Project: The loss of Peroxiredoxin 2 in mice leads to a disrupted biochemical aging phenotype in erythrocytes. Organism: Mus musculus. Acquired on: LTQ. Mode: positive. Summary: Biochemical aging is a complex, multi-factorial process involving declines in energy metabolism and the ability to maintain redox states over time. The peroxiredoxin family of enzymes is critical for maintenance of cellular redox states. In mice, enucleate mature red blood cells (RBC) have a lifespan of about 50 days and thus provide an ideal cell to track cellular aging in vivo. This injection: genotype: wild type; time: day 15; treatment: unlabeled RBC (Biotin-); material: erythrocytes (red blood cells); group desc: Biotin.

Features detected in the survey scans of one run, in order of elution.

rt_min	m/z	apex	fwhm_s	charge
3.19	408.9	1.6e4	8	-
3.19	346.2	1.3e4	2	-
3.20	407.7	1.4e4	1	-
3.20	260.0	1.2e4	16	-
3.20	558.2	1.1e4	2	1
3.21	189.1	2.8e4	16	-
3.21	320.1	1.1e4	2	-
3.22	172.2	4.9e4	7	-
3.22	525.3	9.8e3	2	-
3.23	520.3	5.1e4	2	1
3.23	410.2	2.8e4	3	-
3.23	412.6	1.5e4	5	1
3.23	460.2	1.4e4	2	-
3.24	534.3	6.3e4	2	1
3.24	539.5	1.2e4	2	1
3.24	226.2	2.7e4	4	-
3.24	441.4	2.3e4	3	-
3.24	811.8	1.6e4	3	-
3.24	413.2	1.2e4	6	-
3.25	132.2	1.5e4	23	-
3.26	361.2	5.7e4	2	1
3.26	121.1	2.4e4	13	-
3.26	105.1	1.6e4	47	-
3.26	101.2	1.5e4	18	-
3.26	266.1	9.7e3	6	-
3.26	354.2	2.1e4	3	-
3.26	323.4	2.1e4	21	-
3.26	258.1	1.2e4	13	-
3.26	336.9	1.1e4	4	-
3.26	407.3	1.1e4	6	-
3.27	329.9	2.3e4	14	-
3.27	296.2	1.6e4	3	-
3.27	295.2	1.6e4	2	-
3.27	222.1	1.3e4	21	-
3.29	178.1	2.7e4	63	-
3.29	805.5	1.1e4	13	-
3.30	133.1	2.0e4	47	-
3.30	160.2	2.0e4	38	-
3.31	119.1	1.9e4	46	-
3.31	560.3	1.8e4	2	-
3.31	315.2	1.4e4	3	-
3.31	316.2	1.0e4	3	-
3.32	409.1	2.1e4	10	-
3.33	411.8	4.1e4	10	-
3.33	564.3	3.3e4	2	1
3.34	805.0	1.4e4	11	-
3.34	129.1	4.8e4	22	-
3.34	578.3	4.6e4	2	1
3.34	123.1	4.1e4	113	-
3.34	810.9	1.8e4	6	-
3.34	583.4	1.4e4	2	1
3.35	177.0	2.9e4	35	-
3.36	216.2	2.0e4	21	-
3.36	425.5	1.2e4	6	-
3.36	208.1	2.7e4	10	-
3.37	410.4	2.3e4	4	-
3.39	118.2	2.1e4	22	-
3.39	312.2	1.0e4	5	-
3.39	174.2	3.7e4	35	-
3.40	211.0	3.0e4	4	-
3.42	608.4	3.3e4	2	1
3.42	192.0	3.0e4	3	-
3.42	326.5	1.2e4	6	-
3.43	175.0	4.2e4	22	-
3.44	622.4	3.9e4	2	1
3.44	378.0	2.8e4	2	-
3.44	146.1	2.5e4	3	-
3.44	379.1	1.4e4	3	1
3.44	361.3	1.3e4	2	-
3.44	377.0	1.5e4	2	-
3.45	410.4	2.5e4	5	-
3.45	412.5	2.2e4	7	-
3.46	411.8	5.1e4	4	1
3.46	278.3	2.1e4	14	-
3.46	176.1	3.7e4	7	-
3.47	411.1	3.5e4	3	-
3.47	805.7	1.5e4	4	-
3.47	128.2	1.4e4	9	-
3.47	390.6	1.4e4	3	-
3.48	272.2	1.5e4	8	-
3.49	159.1	2.9e4	23	-
3.49	238.2	9.9e3	5	-
3.50	464.0	3.5e4	2	1
3.50	141.2	2.0e4	49	-
3.50	805.2	1.2e4	3	-
3.50	392.2	1.1e4	13	-
3.51	335.3	2.6e4	3	-
3.51	810.9	2.5e4	13	-
3.51	652.3	2.1e4	2	-
3.51	453.4	1.2e4	5	-
3.52	342.1	2.3e4	3	-
3.52	666.3	1.9e4	2	1
3.52	411.5	5.7e4	3	-
3.52	191.1	2.2e4	21	-
3.52	409.9	2.0e4	6	-
3.52	297.1	1.4e4	11	-
3.52	370.3	1.2e4	3	-
3.52	276.0	1.0e4	1	-
3.53	167.0	5.6e4	48	-
3.53	342.5	1.2e4	3	-
3.53	282.1	1.0e4	2	-
3.54	408.9	1.9e4	3	-
3.54	266.1	1.2e4	2	-
3.54	448.8	3.8e4	4	-
3.54	330.7	2.1e4	2	-
3.54	290.1	1.4e4	3	-
3.55	383.9	8.4e4	2	-
3.55	425.3	6.9e4	3	-
3.55	597.0	6.8e4	2	1
3.55	360.1	4.3e4	3	-
3.55	426.2	4.1e4	3	-
3.55	427.2	3.8e4	3	-
3.55	254.1	3.6e4	2	-
3.55	416.2	3.4e4	3	-
3.55	449.7	3.3e4	3	-
3.55	289.0	2.8e4	4	-
3.55	399.3	2.4e4	2	-
3.55	428.2	2.3e4	2	-
3.55	598.9	2.3e4	3	-
3.55	308.3	2.2e4	2	-
3.55	605.2	2.0e4	2	-
3.55	429.2	1.8e4	4	-
3.55	600.8	1.6e4	2	1
3.55	400.3	1.5e4	3	-
3.55	337.0	1.4e4	4	-
3.55	432.7	1.3e4	3	-
3.55	320.6	1.3e4	4	-
3.55	386.4	1.2e4	2	-
3.55	562.9	1.2e4	2	-
3.55	413.5	1.1e4	2	-
3.55	607.8	1.1e4	3	-
3.56	580.0	7.6e4	3	1
3.56	448.0	6.3e4	2	-
3.56	219.1	6.0e4	3	-
3.56	241.0	5.0e4	2	-
3.56	415.3	4.2e4	2	-
3.56	610.9	3.5e4	4	-
3.56	228.0	3.4e4	2	-
3.56	451.1	2.9e4	3	1
3.56	758.8	2.7e4	2	1
3.56	414.5	2.6e4	2	-
3.56	613.3	2.2e4	2	-
3.56	422.1	2.0e4	2	-
3.56	332.2	1.7e4	3	-
3.56	374.8	1.6e4	3	-
3.56	408.4	1.5e4	2	-
3.56	652.3	1.5e4	2	1
3.56	467.0	1.4e4	3	1
3.56	616.9	1.3e4	3	-
3.56	606.1	1.3e4	2	-
3.56	460.2	1.2e4	2	-
3.56	333.0	1.2e4	5	-
3.56	359.5	8.4e4	2	-
3.56	314.6	7.6e4	3	-
3.56	593.8	4.8e4	2	-
3.56	430.4	2.6e4	3	-
3.56	375.3	2.5e4	4	-
3.56	268.1	2.5e4	2	-
3.56	602.8	2.5e4	2	1
3.56	226.1	2.4e4	10	-
3.56	281.1	2.3e4	6	-
3.56	309.8	2.0e4	3	-
3.56	407.4	1.6e4	3	-
3.56	420.2	1.3e4	3	-
3.56	606.9	1.3e4	3	-
3.56	458.1	1.1e4	3	-
3.56	608.9	1.0e4	3	-
3.57	445.0	8.3e4	2	-
3.57	418.3	5.9e4	4	-
3.57	464.0	5.2e4	4	-
3.57	596.8	4.2e4	2	-
3.57	578.3	4.0e4	1	-
3.57	287.0	2.1e4	2	-
3.57	413.1	2.0e4	2	-
3.57	430.8	1.5e4	3	-
3.57	406.0	1.3e4	2	-
3.57	704.7	1.2e4	3	1
3.57	252.2	1.1e4	2	-
3.58	590.0	1.2e4	2	-
3.58	296.9	3.6e4	1	-
3.58	298.0	3.1e4	2	-
3.58	312.0	2.3e4	3	-
3.58	357.1	2.1e4	2	-
3.58	354.2	2.0e4	5	-
3.58	265.1	1.9e4	4	-
3.58	291.1	1.7e4	4	-
3.58	264.0	1.5e4	2	-
3.58	357.6	1.4e4	3	-
3.59	212.1	4.4e4	4	-
3.59	283.1	2.0e4	2	-
3.59	349.0	1.7e4	2	-
3.59	441.3	1.4e4	2	1
3.59	696.4	1.2e4	2	-
3.60	364.3	3.6e4	2	-
3.60	331.1	1.2e4	18	-
3.60	309.1	1.1e4	5	-
3.60	218.0	3.5e4	5	-
3.60	336.4	1.5e4	7	-
3.60	355.7	1.4e4	2	-
3.61	308.3	1.5e4	2	-
